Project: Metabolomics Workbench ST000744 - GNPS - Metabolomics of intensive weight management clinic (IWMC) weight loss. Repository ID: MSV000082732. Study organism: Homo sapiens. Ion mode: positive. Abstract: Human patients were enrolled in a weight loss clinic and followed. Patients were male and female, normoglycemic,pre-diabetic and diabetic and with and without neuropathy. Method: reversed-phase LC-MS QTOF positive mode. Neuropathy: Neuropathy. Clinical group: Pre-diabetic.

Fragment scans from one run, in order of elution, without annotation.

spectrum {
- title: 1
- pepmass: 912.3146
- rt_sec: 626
# m/e|Relative
203.178|44
264.267|92
269.225|56
287.235|97
327.287|41
339.285|45
565.517|110
589.518|68
591.532|1000
599.498|44
607.850|92
608.857|110
609.864|110
610.873|80
611.504|39
611.881|47
612.884|28
613.513|214
614.620|131
615.531|29
625.516|258
627.524|53
632.630|25
639.528|82
894.860|844
895.768|242
905.753|37
912.313|668
}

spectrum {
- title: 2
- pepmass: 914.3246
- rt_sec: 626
# m/e|Relative
264.268|33
265.271|18
287.237|13
589.517|23
591.529|60
592.534|121
593.538|69
601.517|55
608.860|21
609.865|232
610.871|285
611.874|200
612.886|98
613.887|48
614.524|27
615.527|78
615.622|35
617.552|57
626.521|32
627.526|33
632.636|34
634.645|31
895.863|200
896.788|12
896.863|137
897.753|16
897.788|38
914.324|1000
}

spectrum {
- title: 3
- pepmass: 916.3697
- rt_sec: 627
# m/e|Relative
610.874|99
611.876|1000
612.883|922
613.888|345
614.890|50
}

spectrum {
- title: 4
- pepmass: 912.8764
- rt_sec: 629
# m/e|Relative
203.179|49
264.268|169
269.224|58
287.237|94
313.261|67
327.285|46
339.287|38
551.507|42
565.514|715
589.525|44
591.534|940
599.508|76
611.500|84
613.518|208
614.624|170
615.529|40
625.518|285
627.537|106
630.619|146
632.634|367
639.534|199
830.728|162
894.858|1000
895.773|325
}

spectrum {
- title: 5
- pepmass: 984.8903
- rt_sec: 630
# m/e|Relative
88.113|31
102.128|146
551.484|7
551.510|22
577.512|15
589.513|8
604.545|30
640.478|11
824.776|12
850.769|13
850.813|22
883.754|31
883.777|13
924.683|6
955.793|10
967.810|7
984.886|1000
}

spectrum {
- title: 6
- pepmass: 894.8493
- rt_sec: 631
# m/e|Relative
59.062|11
88.112|144
551.501|23
552.505|30
577.513|36
578.518|66
579.528|10
834.755|30
859.721|5
891.975|5
894.841|1000
}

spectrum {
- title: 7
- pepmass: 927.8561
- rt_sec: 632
# m/e|Relative
203.178|75
269.225|72
270.228|44
287.236|128
288.239|66
339.287|75
340.292|36
341.303|80
342.306|42
552.505|34
577.514|101
578.519|160
580.533|35
603.529|107
604.533|204
605.547|584
606.552|1000
625.516|193
626.522|383
627.531|238
628.537|511
630.553|35
653.549|89
654.549|237
892.773|49
909.878|33
910.793|564
924.856|41
}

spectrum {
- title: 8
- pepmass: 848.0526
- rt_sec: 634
# m/e|Relative
239.230|56
313.276|30
547.452|23
547.484|40
548.470|83
549.488|525
550.462|62
550.496|174
550.524|32
551.492|278
551.535|27
552.519|28
565.528|94
573.497|120
574.498|261
575.499|1000
576.509|210
576.538|29
577.519|385
577.549|60
602.518|38
603.535|107
760.565|33
830.706|70
830.763|67
830.847|37
}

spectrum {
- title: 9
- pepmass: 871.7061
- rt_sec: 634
# m/e|Relative
264.268|164
265.272|68
369.387|9
392.391|16
393.388|11
574.491|11
587.584|9
614.620|78
615.625|188
854.748|10
868.948|8
869.087|14
871.719|1000
}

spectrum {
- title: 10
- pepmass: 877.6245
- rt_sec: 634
# m/e|Relative
239.237|26
265.252|65
266.256|38
313.274|24
339.289|29
552.507|29
575.502|187
576.505|285
577.516|892
578.519|1000
579.533|278
580.533|238
603.531|696
604.536|846
605.553|37
606.547|85
860.778|203
875.005|62
}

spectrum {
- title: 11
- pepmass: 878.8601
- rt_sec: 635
# m/e|Relative
265.253|41
266.256|36
552.507|20
575.504|61
576.507|203
577.516|611
578.520|980
579.523|1000
580.536|178
581.540|175
603.534|359
604.537|793
605.539|868
606.554|39
607.556|49
861.782|157
876.000|51
}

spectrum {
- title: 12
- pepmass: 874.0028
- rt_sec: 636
# m/e|Relative
263.235|70
264.266|39
313.269|33
369.352|67
550.483|41
551.500|43
552.490|38
573.464|38
573.488|81
574.490|296
575.501|889
576.505|1000
577.517|452
578.522|149
591.536|71
599.502|347
600.506|565
601.519|446
602.517|105
602.541|93
603.527|58
603.552|37
786.591|58
838.748|47
856.751|427
856.834|33
857.767|65
870.971|32
}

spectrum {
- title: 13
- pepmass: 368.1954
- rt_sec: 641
# m/e|Relative
88.113|1000
89.116|517
90.118|70
102.130|50
133.099|57
135.118|57
147.116|94
160.118|47
161.130|62
163.149|47
199.967|104
201.165|104
229.198|56
243.211|211
245.220|38
257.218|59
287.280|62
313.288|43
323.316|298
}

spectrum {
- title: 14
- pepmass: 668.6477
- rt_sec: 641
# m/e|Relative
147.116|21
161.132|24
369.352|406
370.355|1000
371.358|713
}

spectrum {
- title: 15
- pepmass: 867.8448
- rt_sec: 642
# m/e|Relative
551.509|336
552.504|481
553.507|74
554.519|61
563.496|32
563.546|33
565.521|140
566.525|233
567.524|265
568.527|182
577.515|59
578.520|148
579.526|308
580.534|275
581.544|49
582.545|33
591.523|45
591.556|40
592.538|174
593.543|722
594.551|1000
605.561|42
606.567|44
608.579|41
622.586|32
850.782|31
864.987|32
}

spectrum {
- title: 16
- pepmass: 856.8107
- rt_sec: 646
# m/e|Relative
184.079|13
551.484|5
551.506|45
552.511|74
553.509|110
554.512|108
555.514|72
577.526|9
579.538|62
580.526|28
580.549|43
581.541|152
581.572|5
582.543|222
583.540|142
599.482|11
600.529|5
761.520|38
773.537|11
791.563|12
856.810|1000
}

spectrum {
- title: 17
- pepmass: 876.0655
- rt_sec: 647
# m/e|Relative
551.502|24
575.499|320
576.503|557
577.517|1000
578.520|530
579.538|28
601.518|245
602.524|594
603.532|474
604.531|58
858.757|117
859.767|34
}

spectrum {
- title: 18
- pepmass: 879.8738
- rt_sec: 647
# m/e|Relative
239.236|25
265.253|32
551.502|52
552.506|84
577.516|676
578.520|912
579.532|655
580.534|887
605.548|694
606.551|1000
608.564|35
862.794|77
877.008|45
}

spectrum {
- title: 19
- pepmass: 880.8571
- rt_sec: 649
# m/e|Relative
551.502|148
552.504|30
553.508|24
577.517|205
578.522|649
579.527|858
580.537|665
581.540|668
605.548|183
606.553|684
607.559|1000
863.795|35
878.005|26
}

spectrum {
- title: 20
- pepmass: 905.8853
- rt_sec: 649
# m/e|Relative
265.254|30
575.503|34
576.506|57
577.518|125
578.523|221
579.535|25
580.533|44
603.533|585
604.537|851
605.549|712
606.551|1000
607.566|135
608.568|258
631.565|156
632.569|341
888.808|106
902.941|36
}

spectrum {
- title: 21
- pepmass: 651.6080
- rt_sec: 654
# m/e|Relative
81.070|21
135.115|11
137.137|8
147.114|7
149.134|8
161.128|7
175.146|12
189.162|13
203.176|6
207.205|7
215.174|10
217.196|9
219.211|7
229.192|14
243.215|16
247.241|11
257.223|7
271.242|8
287.271|20
301.290|7
313.283|9
349.305|13
363.327|189
369.353|289
375.324|28
389.332|13
633.680|9
651.608|1000
}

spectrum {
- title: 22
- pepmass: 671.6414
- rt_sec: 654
# m/e|Relative
148.118|22
161.133|24
162.133|26
258.232|22
303.229|21
369.352|249
370.356|801
371.358|1000
372.361|440
671.643|686
}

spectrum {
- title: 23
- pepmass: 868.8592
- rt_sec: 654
# m/e|Relative
579.533|278
580.538|895
581.541|1000
}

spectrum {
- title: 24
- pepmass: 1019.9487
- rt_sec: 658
# m/e|Relative
135.116|7
161.134|7
175.146|6
247.244|8
287.272|9
369.352|302
624.477|8
645.564|8
651.609|11
698.623|7
731.661|7
731.699|7
737.700|24
885.778|16
912.776|11
912.815|11
937.818|237
938.812|9
959.818|14
961.794|14
961.821|12
1019.946|1000
}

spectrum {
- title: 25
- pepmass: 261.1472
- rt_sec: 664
# m/e|Relative
98.975|1000
99.978|65
135.111|228
139.995|155
140.005|155
142.031|546
152.108|161
158.018|82
158.991|578
159.035|495
160.000|579
160.031|248
201.058|464
242.973|816
}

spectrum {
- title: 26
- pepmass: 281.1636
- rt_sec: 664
# m/e|Relative
121.028|36
122.032|41
123.035|43
149.023|567
150.026|818
151.028|1000
205.086|43
206.090|85
207.090|165
281.162|195
}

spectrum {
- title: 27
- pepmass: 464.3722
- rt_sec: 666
# m/e|Relative
74.098|1000
88.114|30
102.127|65
301.139|75
341.021|30
343.024|80
431.082|112
447.094|46
447.140|68
}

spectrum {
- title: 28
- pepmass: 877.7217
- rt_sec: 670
# m/e|Relative
576.502|42
577.519|524
578.523|1000
579.528|23
580.536|40
603.532|289
604.537|646
860.778|41
}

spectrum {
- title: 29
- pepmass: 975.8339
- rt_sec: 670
# m/e|Relative
59.061|40
575.504|76
576.524|43
578.510|33
603.532|180
604.538|296
606.539|32
674.615|38
675.625|250
676.633|642
678.641|79
701.637|88
702.629|38
702.659|49
704.641|28
972.702|41
975.825|1000
}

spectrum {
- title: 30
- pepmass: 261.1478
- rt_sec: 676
# m/e|Relative
54.988|29
56.968|73
80.950|35
81.072|88
84.967|72
98.976|1000
99.972|58
99.982|220
119.085|85
139.999|230
141.002|423
142.030|100
158.993|196
159.027|25
159.038|147
159.916|74
160.001|205
160.031|324
175.074|77
201.028|138
201.058|276
201.097|28
220.053|115
226.115|88
242.975|384
243.129|212
}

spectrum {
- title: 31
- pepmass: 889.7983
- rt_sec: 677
# m/e|Relative
59.062|29
576.492|17
576.519|9
577.496|9
578.523|31
589.500|22
590.523|90
591.516|11
591.531|14
592.534|39
601.511|23
602.510|22
602.528|16
604.549|41
804.513|13
804.552|13
804.575|34
807.556|9
807.580|17
829.431|24
829.547|8
829.732|11
831.546|11
871.880|8
872.778|19
872.862|13
872.903|22
889.801|1000
}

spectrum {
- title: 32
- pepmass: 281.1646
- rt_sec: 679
# m/e|Relative
121.028|39
122.032|34
123.033|35
149.023|527
150.026|811
151.028|1000
205.086|32
206.089|68
207.092|159
281.165|192
}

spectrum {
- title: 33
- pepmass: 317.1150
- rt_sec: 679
# m/e|Relative
62.988|5
86.097|16
88.115|34
98.977|6
128.069|17
128.952|8
144.930|5
210.993|9
235.161|29
256.973|61
257.238|10
257.985|31
258.258|21
274.977|7
276.062|7
282.251|14
300.162|15
317.114|1000
}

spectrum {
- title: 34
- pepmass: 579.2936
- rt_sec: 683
# m/e|Relative
301.140|1000
579.291|181
}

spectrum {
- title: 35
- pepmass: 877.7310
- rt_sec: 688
# m/e|Relative
575.502|25
576.503|46
577.518|546
578.522|1000
579.530|37
580.536|38
603.532|314
604.538|667
860.777|48
}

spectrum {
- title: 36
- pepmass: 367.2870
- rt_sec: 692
# m/e|Relative
88.113|1000
89.116|365
322.313|23
}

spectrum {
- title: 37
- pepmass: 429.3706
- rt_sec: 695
# m/e|Relative
88.113|18
89.115|13
102.129|16
149.093|8
163.112|33
165.090|189
175.108|8
177.091|14
187.113|16
189.132|8
191.103|24
191.146|10
205.123|48
215.147|9
219.140|23
233.157|12
247.177|15
248.247|7
289.200|9
303.234|12
324.991|18
370.055|7
371.156|34
383.318|18
401.334|12
411.346|14
411.373|17
429.375|1000
}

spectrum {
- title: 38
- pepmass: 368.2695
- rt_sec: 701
# m/e|Relative
88.113|1000
89.116|438
90.120|69
102.092|22
102.129|22
199.964|38
302.148|27
323.313|51
368.269|696
}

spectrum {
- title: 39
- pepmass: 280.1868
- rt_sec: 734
# m/e|Relative
121.028|52
122.032|41
149.023|1000
150.026|990
205.085|61
206.089|148
}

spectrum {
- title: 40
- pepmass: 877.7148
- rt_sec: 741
# m/e|Relative
575.508|20
576.504|40
577.517|481
578.519|1000
579.526|29
580.531|33
597.483|21
603.533|258
604.536|589
860.781|52
874.949|25
877.713|408
}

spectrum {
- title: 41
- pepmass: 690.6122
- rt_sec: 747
# m/e|Relative
243.213|22
301.140|47
369.351|1000
413.266|145
690.615|644
}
